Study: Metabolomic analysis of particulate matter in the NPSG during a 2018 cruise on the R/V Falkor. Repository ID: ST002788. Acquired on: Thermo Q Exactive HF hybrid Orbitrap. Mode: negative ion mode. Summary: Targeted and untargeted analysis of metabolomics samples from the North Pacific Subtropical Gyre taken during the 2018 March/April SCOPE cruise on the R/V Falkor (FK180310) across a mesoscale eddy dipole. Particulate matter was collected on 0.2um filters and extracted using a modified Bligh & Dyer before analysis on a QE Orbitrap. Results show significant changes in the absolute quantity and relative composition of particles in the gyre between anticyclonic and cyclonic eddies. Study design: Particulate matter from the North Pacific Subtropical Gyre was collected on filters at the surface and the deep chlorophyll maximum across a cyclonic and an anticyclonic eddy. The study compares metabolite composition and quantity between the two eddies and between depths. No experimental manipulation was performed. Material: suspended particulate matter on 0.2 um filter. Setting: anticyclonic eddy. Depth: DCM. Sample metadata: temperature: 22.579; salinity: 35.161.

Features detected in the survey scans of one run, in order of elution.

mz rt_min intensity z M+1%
69.937 0.08 2.8e5 - -
60.104 0.08 1.8e5 - -
176.975 0.14 6.3e5 - -
103.002 0.14 3.5e5 - -
312.902 0.14 3.4e5 - -
299.259 0.14 2.7e5 - -
328.879 0.14 1.8e5 - -
118.941 0.16 7.2e5 - -
93.033 0.16 6.8e5 - -
171.102 0.16 6.6e5 - -
204.913 0.16 6.4e5 - -
246.930 0.16 6.3e5 - -
187.097 0.16 6.0e5 - -
244.906 0.16 5.4e5 - -
134.894 0.16 4.8e5 - -
117.018 0.16 4.8e5 - -
227.201 0.16 4.2e5 - -
310.878 0.16 4.1e5 - -
213.055 0.16 3.9e5 - -
85.998 0.16 3.6e5 - -
158.934 0.16 3.5e5 - -
222.915 0.16 3.3e5 - -
115.039 0.16 3.3e5 - -
128.034 0.16 3.2e5 - -
71.010 0.16 3.0e5 - -
173.082 0.16 2.9e5 - -
190.954 0.16 2.8e5 - -
60.016 0.16 2.7e5 - -
99.925 0.16 2.5e5 - -
94.992 0.16 2.1e5 - -
269.249 0.16 2.1e5 - -
72.992 0.16 1.8e5 - -
352.894 0.16 1.6e5 - -
177.091 0.16 1.3e5 - -
215.165 0.16 1.3e5 - -
140.977 0.17 6.7e5 - -
73.028 0.17 6.5e5 - -
140.965 0.17 4.5e5 - -
156.942 0.17 3.7e5 - -
108.995 0.17 3.5e5 - -
98.024 0.17 3.4e5 - -
96.969 0.17 3.1e5 - -
66.009 0.17 2.4e5 - -
115.920 0.17 2.0e5 - -
199.133 0.17 1.6e5 - -
227.128 0.17 1.2e5 - -
257.967 0.19 1.9e5 - -
84.008 0.19 1.3e5 - -
117.928 0.20 3.3e5 - -
336.328 0.20 1.7e5 - -
389.182 0.20 1.5e5 - -
103.039 0.20 1.4e5 - -
213.073 0.20 1.3e5 - -
301.166 0.20 1.2e5 - -
125.899 0.20 1.1e5 - -
105.959 0.22 4.7e5 - -
185.118 0.22 2.0e5 - -
215.128 0.22 1.6e5 - -
363.167 0.22 1.2e5 - -
105.045 0.23 6.6e5 - -
131.035 0.23 6.2e5 - -
130.040 0.23 5.2e5 - -
157.051 0.23 5.1e5 - -
171.067 0.23 4.9e5 - -
159.066 0.23 4.8e5 - -
144.056 0.23 2.1e5 - -
257.939 0.25 3.8e5 - -
266.905 0.25 3.5e5 - -
91.021 0.25 3.2e5 - -
289.965 0.25 2.0e5 - -
138.019 0.25 1.5e5 - -
287.114 0.25 1.2e5 - -
121.051 0.27 5.2e5 - -
81.045 0.27 5.0e5 - -
134.035 0.27 4.6e5 - -
136.051 0.27 4.5e5 - -
86.024 0.27 4.5e5 - -
163.062 0.27 3.9e5 - -
122.035 0.27 3.4e5 - -
110.035 0.27 3.1e5 - -
133.051 0.27 3.1e5 - -
147.066 0.27 3.0e5 - -
99.019 0.27 3.0e5 - -
107.024 0.27 2.9e5 - -
111.055 0.27 2.8e5 - -
96.008 0.27 2.3e5 - -
111.019 0.27 2.1e5 - -
74.024 0.27 1.9e5 - -
114.933 0.27 1.7e5 - -
113.034 0.27 1.3e5 - -
150.055 0.28 1.2e5 - -
227.380 0.30 2.4e5 - -
112.984 0.30 2.0e5 - -
299.150 0.30 1.3e5 - -
60.869 0.31 5.3e5 - -
249.970 0.31 3.3e5 - -
60.957 0.31 2.9e5 - -
195.905 0.31 2.2e5 - -
61.009 0.31 1.7e5 - -
123.055 0.33 4.6e5 - -
